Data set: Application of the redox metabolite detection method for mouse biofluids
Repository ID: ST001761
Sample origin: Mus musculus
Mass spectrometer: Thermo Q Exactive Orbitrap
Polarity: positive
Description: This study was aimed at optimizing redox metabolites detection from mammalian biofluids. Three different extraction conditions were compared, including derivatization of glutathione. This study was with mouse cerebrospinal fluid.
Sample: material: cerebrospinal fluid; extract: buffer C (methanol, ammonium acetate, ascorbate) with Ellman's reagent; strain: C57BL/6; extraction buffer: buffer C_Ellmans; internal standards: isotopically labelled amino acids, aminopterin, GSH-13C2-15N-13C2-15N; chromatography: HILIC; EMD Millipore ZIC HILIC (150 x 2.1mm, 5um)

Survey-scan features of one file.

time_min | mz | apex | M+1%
0.12 | 74.094 | 5.1e5 | -
0.14 | 74.096 | 8.2e7 | 5
0.19 | 128.953 | 4.6e5 | -
0.27 | 74.096 | 6.7e7 | -
0.37 | 128.953 | 5.1e5 | -
0.49 | 74.096 | 5.6e7 | 0
0.57 | 74.098 | 7.5e5 | 8
0.64 | 74.096 | 4.4e7 | -
0.79 | 74.094 | 2.1e5 | -
0.89 | 74.096 | 3.5e7 | -
1.15 | 74.096 | 3.1e7 | -
1.15 | 130.159 | 3.8e6 | -
1.15 | 102.128 | 1.2e6 | -
1.32 | 74.096 | 2.7e7 | -
1.45 | 128.953 | 4.9e5 | -
1.62 | 74.096 | 2.3e7 | -
1.72 | 74.096 | 2.0e7 | -
1.82 | 468.974 | 2.6e5 | 22
1.85 | 610.183 | 2.2e5 | 47
1.85 | 431.384 | 2.1e5 | 22
1.85 | 447.135 | 2.0e5 | -
1.87 | 391.072 | 1.5e5 | -
1.90 | 449.348 | 8.7e6 | 26
1.90 | 421.317 | 3.2e6 | 26
1.90 | 474.009 | 1.5e6 | 16
1.90 | 502.040 | 1.4e6 | 20
1.90 | 870.994 | 4.5e5 | 42
1.90 | 892.976 | 1.7e5 | 38
1.90 | 190.107 | 1.5e5 | -
1.92 | 74.096 | 1.4e7 | 7
1.92 | 393.285 | 6.6e6 | 24
1.92 | 442.037 | 4.9e6 | 19
1.92 | 376.258 | 2.5e6 | 22
1.92 | 446.992 | 2.0e6 | 18
1.92 | 470.068 | 7.8e5 | 19
1.92 | 459.993 | 5.2e5 | 18
1.92 | 462.966 | 3.9e5 | 18
1.92 | 856.979 | 2.5e5 | 41
1.92 | 425.010 | 2.3e5 | 19
1.92 | 478.964 | 2.2e5 | -
1.92 | 406.999 | 1.5e5 | -
1.92 | 465.343 | 1.4e5 | -
1.95 | 304.175 | 1.6e6 | 13
1.95 | 428.021 | 1.2e6 | 20
1.95 | 432.976 | 5.3e5 | 17
1.95 | 488.024 | 4.5e5 | 25
1.95 | 287.148 | 3.2e5 | -
1.95 | 456.052 | 1.8e5 | -
1.95 | 878.960 | 1.5e5 | 32
1.97 | 332.206 | 7.3e5 | 18
1.97 | 149.060 | 4.0e5 | 10
1.97 | 360.180 | 3.6e5 | 20
1.97 | 219.195 | 3.1e5 | 14
1.97 | 549.977 | 2.5e5 | 25
1.97 | 365.062 | 2.4e5 | 23
1.97 | 243.122 | 1.9e5 | -
1.97 | 442.236 | 1.6e5 | 21
1.97 | 315.122 | 1.5e5 | -
1.97 | 498.099 | 1.5e5 | -
1.97 | 260.149 | 1.4e5 | -
1.97 | 288.180 | 1.4e5 | -
2.00 | 74.096 | 1.8e7 | -
2.02 | 454.958 | 1.5e5 | -
2.05 | 236.222 | 2.2e5 | -
2.07 | 191.164 | 2.4e6 | 11
2.07 | 115.112 | 2.1e5 | -
2.07 | 183.078 | 1.9e5 | -
2.07 | 163.075 | 1.5e5 | -
2.07 | 173.153 | 1.3e5 | -
2.07 | 208.190 | 1.2e5 | -
2.10 | 74.096 | 2.0e7 | -
2.10 | 228.195 | 1.6e6 | 12
2.10 | 273.253 | 3.6e5 | 18
2.10 | 237.196 | 3.3e5 | -
2.10 | 209.153 | 2.3e5 | -
2.10 | 378.987 | 2.0e5 | -
2.10 | 177.148 | 1.3e5 | -
2.12 | 113.060 | 1.2e6 | 6
2.12 | 219.122 | 6.9e5 | 11
2.12 | 264.180 | 4.0e5 | -
2.12 | 236.149 | 3.9e5 | 9
2.12 | 214.180 | 3.7e5 | 13
2.12 | 241.169 | 1.9e5 | -
2.12 | 217.107 | 1.6e5 | -
2.12 | 200.164 | 1.3e5 | -
2.15 | 74.096 | 1.9e7 | -
2.15 | 365.300 | 2.1e5 | -
2.15 | 225.196 | 1.6e5 | -
2.15 | 449.366 | 1.3e5 | -
2.17 | 238.086 | 7.6e5 | -
2.17 | 238.089 | 5.2e5 | -
2.17 | 128.953 | 2.6e5 | -
2.17 | 240.083 | 2.1e5 | -
2.17 | 252.078 | 1.9e5 | -
2.17 | 613.350 | 1.8e5 | 37
2.17 | 238.079 | 1.5e5 | -
2.17 | 238.000 | 1.5e5 | -
2.20 | 238.099 | 9.9e7 | 14
2.20 | 235.090 | 4.2e5 | 14
2.20 | 220.088 | 4.1e5 | 17
2.20 | 564.358 | 2.5e5 | 25
2.20 | 608.384 | 1.4e5 | 24
2.20 | 241.093 | 1.3e5 | -
2.22 | 239.097 | 4.4e5 | -
2.22 | 520.332 | 3.7e5 | 27
2.22 | 216.195 | 1.4e5 | -
2.25 | 244.190 | 8.7e5 | 17
2.25 | 226.180 | 8.4e5 | 13
2.25 | 476.306 | 5.7e5 | 29
2.25 | 289.248 | 3.1e5 | -
2.27 | 74.096 | 1.8e7 | -
2.27 | 125.015 | 3.1e6 | 8
2.27 | 432.279 | 8.5e5 | 20
2.27 | 102.128 | 6.5e5 | -
2.27 | 166.042 | 1.6e5 | -
2.27 | 189.046 | 1.3e5 | -
2.30 | 224.083 | 3.7e7 | 13
2.30 | 207.057 | 6.7e6 | 12
2.30 | 179.062 | 1.5e6 | 14
2.30 | 222.068 | 3.0e5 | 13
2.30 | 206.073 | 1.9e5 | -
2.30 | 163.031 | 1.7e5 | -
2.30 | 416.285 | 1.6e5 | -
2.30 | 225.081 | 1.4e5 | -
2.30 | 343.295 | 1.3e5 | -
2.32 | 388.253 | 1.2e6 | 15
2.32 | 516.008 | 1.7e5 | -
2.35 | 212.164 | 3.0e5 | -
2.35 | 230.174 | 1.4e5 | -
2.37 | 135.101 | 3.6e6 | 7
2.37 | 344.227 | 1.4e6 | 15
2.37 | 89.060 | 3.3e5 | -
2.37 | 152.128 | 2.6e5 | -
2.37 | 327.200 | 2.5e5 | -
2.37 | 73.065 | 2.5e5 | -
2.37 | 372.258 | 2.3e5 | 20
2.37 | 117.091 | 2.3e5 | -
2.37 | 220.108 | 1.9e5 | -
2.40 | 74.096 | 1.6e7 | -
2.40 | 254.094 | 2.9e6 | 15
2.40 | 251.084 | 4.9e5 | 17
2.40 | 415.967 | 1.4e5 | -
2.40 | 407.311 | 1.3e5 | -
2.40 | 172.133 | 1.3e5 | -
2.42 | 300.201 | 1.1e6 | 13
2.42 | 283.174 | 7.5e5 | 14
2.42 | 328.232 | 4.4e5 | -
2.42 | 222.031 | 2.6e5 | -
2.42 | 236.139 | 2.5e5 | -
2.42 | 362.253 | 2.4e5 | -
2.42 | 325.970 | 2.1e5 | -
2.42 | 309.253 | 1.6e5 | -
2.45 | 535.022 | 8.5e5 | 21
2.45 | 198.149 | 2.7e5 | -
2.45 | 299.032 | 2.5e5 | -
2.45 | 216.159 | 1.6e5 | -
2.47 | 192.159 | 4.9e6 | 9
2.47 | 239.148 | 1.9e6 | 11
2.47 | 284.206 | 7.2e5 | 13
2.47 | 256.175 | 4.2e5 | -
2.47 | 284.196 | 2.7e5 | -
2.47 | 174.149 | 1.4e5 | -
2.47 | 402.233 | 1.3e5 | -
2.50 | 287.232 | 1.3e5 | -
2.52 | 74.096 | 1.4e7 | -
2.52 | 242.093 | 3.0e5 | -
2.52 | 223.052 | 2.8e5 | 18
2.52 | 205.041 | 2.6e5 | 15
2.55 | 240.078 | 1.6e7 | 13
2.55 | 177.046 | 2.5e5 | 16
2.55 | 211.180 | 1.3e5 | -
2.57 | 195.057 | 7.8e5 | 13
2.57 | 240.180 | 4.7e5 | 12
2.57 | 240.073 | 2.2e5 | -
2.57 | 212.149 | 1.7e5 | -
2.57 | 151.031 | 1.4e5 | -
2.60 | 195.122 | 3.0e6 | 8
2.60 | 237.105 | 5.0e5 | -
2.62 | 74.096 | 1.3e7 | -
2.62 | 221.110 | 9.4e6 | 13
2.62 | 383.995 | 2.1e5 | 15
2.65 | 427.959 | 3.3e5 | -
2.70 | 281.222 | 2.1e5 | -
2.70 | 181.026 | 1.6e5 | -
2.87 | 168.123 | 8.2e5 | 7
2.87 | 268.960 | 7.7e5 | 9
2.87 | 196.154 | 2.0e5 | -
2.87 | 386.977 | 1.6e5 | -
2.90 | 151.096 | 3.2e6 | 7
2.90 | 514.931 | 1.7e5 | -
2.95 | 206.138 | 3.5e5 | 9
2.95 | 267.206 | 1.5e5 | 22
2.97 | 436.341 | 3.1e5 | -
3.00 | 74.096 | 1.3e7 | -
3.00 | 415.042 | 1.9e5 | -
3.00 | 358.979 | 1.4e5 | -
3.02 | 144.982 | 1.7e6 | 5
3.02 | 233.914 | 1.8e5 | -
3.02 | 169.097 | 1.4e5 | -
3.02 | 149.013 | 1.3e5 | -
3.05 | 235.913 | 1.6e5 | -
3.10 | 123.055 | 1.2e6 | -
3.10 | 417.020 | 2.4e5 | 23
3.12 | 253.190 | 9.8e5 | 14
3.12 | 155.081 | 5.8e5 | 8
3.12 | 208.154 | 1.9e5 | -
3.12 | 504.887 | 1.7e5 | 22
3.22 | 123.055 | 2.1e6 | 7
3.22 | 505.981 | 1.0e6 | 20
3.22 | 482.905 | 6.0e5 | 16
3.22 | 472.915 | 1.8e5 | 20
3.22 | 498.879 | 1.7e5 | 21
3.22 | 170.117 | 1.5e5 | -
3.25 | 477.949 | 3.5e6 | 17
3.25 | 153.066 | 5.9e5 | 7
3.25 | 407.268 | 2.1e5 | -
3.25 | 190.107 | 2.0e5 | -
3.25 | 154.050 | 1.5e5 | -
3.30 | 910.848 | 2.2e5 | 49
3.37 | 900.857 | 2.4e5 | 37
3.44 | 474.008 | 1.4e7 | 19
3.44 | 74.096 | 8.4e6 | -
3.44 | 878.876 | 1.7e6 | 35
3.44 | 466.907 | 1.6e6 | 15
3.44 | 874.923 | 2.7e5 | 76
3.44 | 502.040 | 2.3e5 | -
3.44 | 532.014 | 1.3e5 | 25
3.49 | 523.955 | 1.3e5 | -
3.52 | 873.920 | 6.5e5 | -
3.54 | 445.977 | 7.6e7 | 18
3.54 | 450.932 | 8.0e6 | 16
3.54 | 410.940 | 7.9e5 | 17
3.54 | 449.967 | 3.8e5 | 17
3.57 | 239.175 | 1.9e6 | 13
3.57 | 139.050 | 9.6e5 | 7
3.57 | 846.903 | 6.0e5 | 44
3.57 | 403.232 | 1.5e5 | 29
3.57 | 428.951 | 1.5e5 | -
3.59 | 121.039 | 1.3e6 | 8
3.59 | 446.003 | 4.1e5 | -
3.64 | 74.096 | 6.0e6 | 5
3.66 | 121.039 | 1.0e6 | -
3.69 | 185.092 | 4.8e6 | 9
3.69 | 130.159 | 1.1e6 | -
3.69 | 167.081 | 3.6e5 | 8
3.81 | 113.071 | 2.4e5 | -
3.88 | 491.982 | 1.9e5 | -
3.91 | 74.096 | 5.1e6 | -
3.93 | 150.112 | 7.3e5 | 7
4.05 | 74.096 | 4.2e6 | -
4.05 | 442.036 | 2.0e6 | 19
4.13 | 268.103 | 1.5e6 | 11
4.15 | 180.086 | 1.7e5 | -
4.22 | 414.227 | 1.3e5 | -
4.27 | 414.042 | 3.6e5 | -
4.27 | 379.971 | 1.8e5 | -
4.35 | 414.005 | 1.3e8 | 17
4.35 | 812.977 | 2.6e5 | -
4.35 | 413.780 | 1.7e5 | -
4.37 | 417.996 | 2.0e5 | 16
4.39 | 444.031 | 1.6e5 | -
4.42 | 809.976 | 3.5e6 | 33
4.42 | 378.968 | 1.2e6 | -
4.42 | 413.976 | 7.5e5 | -
4.42 | 396.979 | 2.0e5 | 20
4.42 | 383.993 | 1.3e5 | -
4.42 | 413.960 | 1.2e5 | -
4.44 | 135.101 | 5.3e5 | -
4.52 | 220.118 | 3.4e6 | 9
4.52 | 398.977 | 1.1e6 | 17
4.52 | 355.005 | 3.2e5 | 13
4.52 | 143.081 | 2.0e5 | -
4.54 | 74.096 | 3.5e6 | -
4.54 | 337.030 | 2.2e5 | -
4.66 | 418.961 | 6.5e6 | 16
4.66 | 450.933 | 4.2e5 | -
4.66 | 210.133 | 3.4e5 | 7
4.66 | 297.180 | 2.8e5 | -
4.79 | 74.096 | 4.2e6 | -
4.79 | 114.066 | 1.2e6 | 4
4.86 | 814.932 | 2.1e6 | 36
4.86 | 434.935 | 7.7e5 | 19
4.88 | 474.009 | 2.1e5 | -
4.91 | 176.113 | 6.2e6 | -
4.91 | 166.086 | 1.6e6 | 10
4.93 | 129.105 | 3.1e6 | -
4.93 | 120.081 | 9.4e5 | 8
4.93 | 175.110 | 4.6e5 | -
4.98 | 128.101 | 2.2e5 | -
5.01 | 74.096 | 4.7e6 | -
5.01 | 158.117 | 1.7e5 | -
5.01 | 304.299 | 1.3e5 | -
5.13 | 74.096 | 4.4e6 | -
5.13 | 201.087 | 1.5e5 | -
5.13 | 308.117 | 1.4e5 | -
5.20 | 74.096 | 4.0e6 | -
5.28 | 74.096 | 4.0e6 | -
5.28 | 137.046 | 2.2e6 | 6
5.28 | 159.028 | 1.4e5 | -
5.45 | 173.092 | 2.2e5 | -
5.50 | 139.119 | 1.2e6 | -
5.57 | 448.363 | 3.2e5 | -
5.57 | 144.102 | 2.9e5 | -
5.60 | 74.096 | 4.7e6 | -
5.60 | 139.119 | 1.7e6 | -
5.60 | 132.102 | 3.9e5 | 5
5.62 | 836.914 | 4.2e5 | 35
5.65 | 572.488 | 2.3e5 | 40
5.72 | 544.457 | 6.0e5 | 35
5.75 | 137.046 | 4.6e5 | -
5.89 | 204.123 | 3.5e5 | 16
5.92 | 74.096 | 3.3e6 | -
5.92 | 440.942 | 2.8e5 | 19
5.94 | 139.119 | 1.8e6 | -
5.97 | 74.096 | 3.9e6 | -
5.97 | 137.046 | 8.8e5 | -
5.97 | 269.087 | 2.3e5 | -
5.97 | 284.196 | 2.2e5 | -
5.97 | 291.069 | 2.1e5 | 14
5.97 | 106.086 | 2.0e5 | -
6.04 | 130.159 | 3.7e6 | 8
6.07 | 139.119 | 2.4e6 | -
6.07 | 118.086 | 9.8e5 | 7
6.07 | 92.110 | 3.6e5 | -
6.19 | 150.058 | 8.2e5 | -
6.19 | 155.054 | 1.3e5 | -
6.22 | 445.978 | 5.6e5 | -
6.22 | 450.933 | 2.3e5 | -
6.24 | 192.050 | 1.6e6 | -
6.24 | 181.028 | 1.8e5 | -
6.27 | 165.051 | 3.0e5 | 10
6.27 | 806.940 | 1.5e5 | 34
6.29 | 367.005 | 1.5e6 | 14
6.29 | 388.987 | 1.4e6 | 16
6.29 | 404.961 | 2.6e5 | 13
6.29 | 524.043 | 1.8e5 | 20
6.29 | 410.968 | 1.7e5 | 21
6.29 | 776.966 | 1.6e5 | 33
6.29 | 348.994 | 1.5e5 | -
6.29 | 219.097 | 1.4e5 | -
6.32 | 74.096 | 4.0e6 | -
6.34 | 156.072 | 5.2e6 | -
6.34 | 150.058 | 2.4e6 | 5
6.34 | 138.048 | 1.7e6 | -
6.34 | 164.092 | 1.4e6 | 6
6.34 | 133.032 | 5.3e5 | -
6.34 | 188.070 | 4.0e5 | 10
6.34 | 205.097 | 3.8e5 | 14
6.34 | 158.068 | 2.5e5 | -
6.34 | 155.069 | 2.1e5 | -
6.34 | 109.063 | 1.7e5 | -
6.34 | 312.120 | 1.6e5 | -
6.37 | 189.087 | 1.0e6 | 8
6.37 | 130.050 | 6.0e5 | 6
6.37 | 172.060 | 2.1e5 | -
6.37 | 211.069 | 1.8e5 | -
6.37 | 203.102 | 1.5e5 | -
6.39 | 162.112 | 3.7e5 | 8
6.44 | 170.970 | 3.6e5 | -
6.47 | 414.005 | 6.2e5 | -
6.47 | 418.961 | 6.0e5 | -
6.47 | 445.978 | 2.2e5 | -
6.47 | 814.933 | 2.2e5 | -
6.47 | 434.935 | 1.4e5 | -
6.52 | 139.050 | 2.7e6 | 6
6.52 | 138.055 | 1.4e5 | -
6.57 | 244.092 | 3.8e5 | 11
6.59 | 74.096 | 4.2e6 | -
6.59 | 174.998 | 1.9e5 | -
6.59 | 159.076 | 1.6e5 | -
6.59 | 538.004 | 1.3e5 | 31
6.62 | 112.050 | 3.5e5 | -
6.62 | 141.066 | 1.3e5 | -
6.69 | 185.165 | 2.0e5 | -
6.72 | 418.961 | 4.8e5 | -
6.72 | 414.005 | 4.3e5 | -
6.72 | 445.977 | 2.3e5 | -
6.77 | 229.154 | 5.6e5 | -
6.82 | 166.107 | 1.6e5 | -
6.82 | 282.119 | 1.2e5 | -
6.84 | 418.961 | 2.1e5 | -
6.87 | 74.096 | 5.0e6 | -
6.97 | 418.961 | 1.4e5 | -
7.02 | 436.341 | 2.5e5 | -
7.04 | 170.092 | 2.4e5 | -
7.04 | 243.170 | 2.0e5 | 14
7.07 | 456.162 | 1.4e5 | -
7.12 | 124.100 | 9.7e5 | -
7.12 | 118.086 | 4.2e5 | 6
7.12 | 77.091 | 2.3e5 | -
7.12 | 131.162 | 1.3e5 | -
7.14 | 124.087 | 1.4e5 | -
7.17 | 414.005 | 4.8e5 | -
7.17 | 445.978 | 1.5e5 | -
7.19 | 74.096 | 4.3e6 | -
7.19 | 113.107 | 2.5e5 | -
7.37 | 74.096 | 5.2e6 | -
7.37 | 130.159 | 1.5e6 | -
7.37 | 414.005 | 1.1e6 | 14
7.37 | 407.269 | 2.2e5 | -
